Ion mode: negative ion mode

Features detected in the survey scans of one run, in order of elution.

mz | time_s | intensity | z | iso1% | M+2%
187.098 | 272 | 7.2e0 | - | - | -
117.929 | 273 | 7.1e0 | - | - | -
501.154 | 273 | 3.0e1 | - | - | -
134.993 | 273 | 7.6e0 | - | - | -
473.163 | 274 | 2.7e1 | - | - | -
189.069 | 274 | 1.8e1 | - | - | -
118.995 | 274 | 7.1e0 | - | - | -
423.161 | 274 | 6.1e0 | - | - | -
959.348 | 275 | 6.1e0 | - | - | -
146.940 | 276 | 7.8e0 | - | - | -
719.053 | 276 | 6.8e0 | - | - | -
1026.256 | 276 | 3.0e0 | - | - | -
795.269 | 277 | 9.4e0 | - | - | -
645.143 | 277 | 3.2e1 | - | - | -
693.119 | 277 | 2.6e1 | - | - | -
631.071 | 277 | 1.5e1 | - | - | -
103.916 | 277 | 1.3e1 | - | - | -
680.080 | 278 | 1.7e1 | - | - | -
1157.305 | 278 | 1.3e1 | - | - | -
805.272 | 278 | 4.4e0 | - | - | -
991.379 | 279 | 1.2e1 | - | - | -
634.303 | 279 | 1.1e1 | - | - | -
573.280 | 279 | 7.1e0 | - | - | -
1067.238 | 279 | 6.1e0 | - | - | -
809.303 | 279 | 6.1e0 | - | - | -
427.198 | 279 | 3.0e1 | - | - | -
960.384 | 279 | 1.8e1 | - | - | -
162.981 | 279 | 1.4e1 | - | - | -
509.052 | 279 | 4.4e0 | - | - | -
153.094 | 280 | 1.1e1 | - | - | -
589.159 | 280 | 1.0e1 | - | - | -
367.181 | 280 | 1.0e1 | - | - | -
581.190 | 280 | 7.1e0 | - | - | -
174.880 | 280 | 7.1e0 | - | - | -
609.164 | 281 | 1.7e1 | - | - | -
602.129 | 281 | 3.0e0 | - | - | -
783.277 | 283 | 9.1e0 | - | - | -
146.943 | 283 | 1.3e1 | - | - | -
112.982 | 283 | 5.1e0 | - | - | -
369.022 | 284 | 1.2e1 | - | - | -
